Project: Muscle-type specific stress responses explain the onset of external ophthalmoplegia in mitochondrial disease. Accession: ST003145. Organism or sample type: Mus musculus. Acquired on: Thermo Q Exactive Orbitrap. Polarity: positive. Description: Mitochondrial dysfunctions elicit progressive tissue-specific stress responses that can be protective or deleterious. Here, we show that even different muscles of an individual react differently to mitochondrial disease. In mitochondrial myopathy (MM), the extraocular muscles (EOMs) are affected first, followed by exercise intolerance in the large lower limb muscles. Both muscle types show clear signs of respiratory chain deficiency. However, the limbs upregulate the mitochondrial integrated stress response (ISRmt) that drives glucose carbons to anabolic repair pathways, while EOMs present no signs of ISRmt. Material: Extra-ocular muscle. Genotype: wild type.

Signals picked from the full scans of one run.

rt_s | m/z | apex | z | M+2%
6 | 167.154 | 3.0e5 | 1 | -
8 | 132.077 | 2.0e5 | - | -
35 | 104.071 | 1.2e6 | - | -
41 | 132.077 | 4.5e5 | - | -
42 | 104.071 | 1.2e6 | - | -
59 | 186.222 | 2.7e5 | - | -
59 | 146.980 | 1.9e5 | - | -
60 | 104.071 | 1.5e6 | - | -
60 | 74.098 | 1.1e5 | - | -
64 | 132.077 | 2.2e5 | - | -
73 | 250.051 | 4.7e5 | - | -
77 | 228.232 | 1.2e5 | - | -
78 | 114.066 | 1.3e6 | - | -
78 | 59.061 | 1.1e6 | - | -
79 | 193.134 | 1.8e5 | - | -
83 | 104.071 | 1.6e6 | - | -
84 | 234.077 | 3.8e5 | - | -
91 | 144.982 | 3.9e5 | - | -
92 | 104.107 | 2.2e5 | - | -
96 | 118.090 | 9.0e4 | - | -
98 | 114.066 | 1.3e6 | - | -
103 | 104.071 | 1.7e6 | - | -
103 | 82.053 | 1.1e6 | - | -
108 | 239.139 | 1.7e6 | 1 | -
109 | 132.077 | 4.1e5 | - | -
109 | 313.176 | 1.2e5 | - | -
116 | 118.083 | 9.1e4 | - | -
118 | 779.356 | 1.5e5 | 2 | -
118 | 693.821 | 1.2e5 | - | -
119 | 801.370 | 3.1e5 | 2 | -
119 | 328.200 | 3.0e5 | 3 | -
119 | 715.333 | 2.8e5 | 2 | -
119 | 323.528 | 1.7e5 | 3 | -
119 | 484.788 | 1.5e5 | - | -
119 | 785.854 | 1.0e5 | - | -
120 | 290.189 | 7.6e5 | 3 | -
120 | 491.796 | 3.3e5 | - | -
120 | 332.871 | 1.6e5 | - | -
120 | 384.916 | 1.4e5 | - | -
120 | 598.540 | 1.4e5 | - | -
121 | 350.206 | 1.2e6 | 2 | -
121 | 492.323 | 3.5e5 | 1 | -
121 | 422.227 | 1.1e5 | - | -
121 | 472.436 | 9.5e4 | - | -
122 | 742.499 | 1.8e6 | 1 | 13
122 | 460.293 | 3.1e5 | - | -
122 | 708.511 | 2.8e5 | - | -
122 | 294.861 | 2.7e5 | - | -
122 | 372.220 | 2.5e5 | - | -
122 | 444.405 | 2.4e5 | - | -
122 | 570.509 | 1.8e5 | - | -
122 | 304.865 | 1.4e5 | - | -
122 | 332.185 | 1.4e5 | - | -
123 | 357.214 | 1.6e6 | 2 | -
123 | 532.316 | 7.6e5 | 1 | -
123 | 498.803 | 5.6e5 | 2 | -
123 | 427.378 | 3.3e5 | - | -
123 | 610.183 | 2.4e5 | - | -
123 | 755.494 | 2.3e5 | - | -
123 | 457.294 | 2.0e5 | - | -
123 | 513.809 | 1.8e5 | - | -
123 | 442.389 | 1.6e5 | - | -
123 | 440.266 | 1.2e5 | - | -
125 | 663.453 | 2.2e6 | 1 | 9
125 | 293.191 | 1.6e6 | 2 | -
125 | 730.463 | 1.2e6 | 1 | -
125 | 434.780 | 1.1e6 | 2 | -
125 | 79.494 | 1.1e6 | - | -
125 | 473.191 | 1.0e6 | 1 | -
125 | 515.289 | 9.6e5 | 1 | -
125 | 712.452 | 6.4e5 | 1 | -
125 | 529.254 | 5.5e5 | 1 | -
125 | 746.457 | 5.3e5 | 1 | -
125 | 715.497 | 4.9e5 | - | -
125 | 473.318 | 3.8e5 | - | -
125 | 355.320 | 3.6e5 | - | -
125 | 343.199 | 3.0e5 | - | -
125 | 379.227 | 2.8e5 | - | -
125 | 75.607 | 2.7e5 | - | -
125 | 295.196 | 2.7e5 | - | -
125 | 149.060 | 2.7e5 | - | -
125 | 699.405 | 2.6e5 | - | -
125 | 399.346 | 2.3e5 | - | -
125 | 736.540 | 2.1e5 | - | -
125 | 59.573 | 2.1e5 | - | -
125 | 646.452 | 1.9e5 | - | -
125 | 429.235 | 1.9e5 | - | -
125 | 469.329 | 1.6e5 | - | -
125 | 576.372 | 1.6e5 | - | -
125 | 488.324 | 1.5e5 | - | -
125 | 365.305 | 1.4e5 | - | -
126 | 141.066 | 8.7e5 | - | -
126 | 724.337 | 7.0e5 | 1 | -
126 | 371.315 | 7.0e5 | - | -
126 | 713.421 | 6.8e5 | - | -
126 | 79.607 | 6.6e5 | - | -
126 | 307.129 | 5.2e5 | - | -
126 | 492.297 | 2.7e5 | - | -
126 | 345.319 | 2.7e5 | - | -
126 | 728.447 | 2.6e5 | - | -
126 | 365.212 | 2.5e5 | - | -
126 | 416.267 | 2.3e5 | - | -
126 | 56.050 | 2.3e5 | - | -
126 | 219.168 | 2.1e5 | - | -
126 | 413.362 | 1.9e5 | - | -
126 | 528.330 | 1.7e5 | - | -
126 | 800.504 | 1.7e5 | - | -
126 | 372.241 | 1.7e5 | - | -
126 | 161.132 | 1.4e5 | - | -
127 | 327.289 | 1.2e6 | 1 | -
127 | 714.402 | 8.6e5 | - | -
127 | 585.317 | 4.4e5 | 1 | -
127 | 490.344 | 4.0e5 | - | -
127 | 178.615 | 3.9e5 | - | -
127 | 428.336 | 3.4e5 | - | -
127 | 463.146 | 2.1e5 | - | -
127 | 414.357 | 1.9e5 | - | -
127 | 604.442 | 1.8e5 | - | -
127 | 608.390 | 1.7e5 | - | -
128 | 441.788 | 1.3e6 | 2 | -
128 | 372.311 | 5.0e5 | - | -
128 | 388.342 | 4.6e5 | - | -
128 | 79.382 | 4.2e5 | - | -
128 | 478.425 | 2.8e5 | - | -
128 | 456.793 | 2.2e5 | - | -
129 | 253.252 | 1.3e6 | 1 | -
129 | 570.457 | 7.5e5 | 1 | -
129 | 403.232 | 5.6e5 | - | -
129 | 419.315 | 4.4e5 | - | -
129 | 459.350 | 3.6e5 | - | -
129 | 442.352 | 2.4e5 | - | -
130 | 391.284 | 1.8e6 | 1 | -
130 | 384.772 | 1.6e6 | - | -
130 | 485.289 | 1.5e6 | 1 | -
130 | 585.374 | 1.1e6 | 1 | -
130 | 341.269 | 6.5e5 | - | -
130 | 468.389 | 6.1e5 | - | -
130 | 462.358 | 5.7e5 | - | -
130 | 637.595 | 5.1e5 | - | -
130 | 366.373 | 4.4e5 | - | -
130 | 420.274 | 4.4e5 | - | -
130 | 442.316 | 4.3e5 | - | -
130 | 264.240 | 4.3e5 | - | -
130 | 658.509 | 4.1e5 | - | -
130 | 680.312 | 3.6e5 | - | -
130 | 526.313 | 3.6e5 | - | -
130 | 363.253 | 2.9e5 | - | -
130 | 358.331 | 2.6e5 | - | -
130 | 400.306 | 2.5e5 | - | -
130 | 452.395 | 2.4e5 | - | -
130 | 407.315 | 2.2e5 | - | -
132 | 420.332 | 2.1e6 | 1 | -
132 | 253.216 | 1.9e6 | 1 | -
132 | 438.379 | 1.8e6 | 1 | -
132 | 285.242 | 1.7e6 | 1 | -
132 | 482.405 | 1.5e6 | 1 | -
132 | 360.310 | 9.9e5 | - | -
132 | 344.316 | 9.6e5 | - | -
132 | 359.315 | 9.2e5 | - | -
132 | 546.400 | 8.6e5 | 1 | -
132 | 358.294 | 7.3e5 | - | -
132 | 636.592 | 7.0e5 | - | -
132 | 374.289 | 6.9e5 | - | -
132 | 291.195 | 6.8e5 | - | -
132 | 341.305 | 5.8e5 | - | -
132 | 512.415 | 5.4e5 | - | -
132 | 614.483 | 5.4e5 | - | -
132 | 429.321 | 5.3e5 | - | -
132 | 482.324 | 4.7e5 | - | -
132 | 335.294 | 4.1e5 | - | -
132 | 351.289 | 4.0e5 | - | -
132 | 369.300 | 3.8e5 | - | -
132 | 305.247 | 3.8e5 | - | -
132 | 410.276 | 3.6e5 | - | -
132 | 462.146 | 3.6e5 | - | -
132 | 706.327 | 3.0e5 | - | -
132 | 460.363 | 3.0e5 | - | -
132 | 386.290 | 2.8e5 | - | -
132 | 55.812 | 2.7e5 | - | -
133 | 267.195 | 2.3e6 | 1 | -
133 | 315.253 | 2.2e6 | - | -
133 | 277.216 | 1.9e6 | - | -
133 | 534.254 | 1.6e6 | 1 | -
133 | 314.277 | 1.4e6 | - | -
133 | 323.258 | 1.4e6 | 1 | -
133 | 526.431 | 1.3e6 | - | -
133 | 502.373 | 1.0e6 | - | -
133 | 372.274 | 8.9e5 | - | -
133 | 343.284 | 8.8e5 | - | -
133 | 257.211 | 7.8e5 | - | -
133 | 424.363 | 7.8e5 | - | -
133 | 149.023 | 7.7e5 | - | -
133 | 309.278 | 7.7e5 | - | -
133 | 325.274 | 7.6e5 | - | -
133 | 337.274 | 7.5e5 | - | -
133 | 596.291 | 7.3e5 | - | -
133 | 364.248 | 7.1e5 | - | -
133 | 245.226 | 6.8e5 | - | -
133 | 647.644 | 6.5e5 | - | -
133 | 235.206 | 6.4e5 | - | -
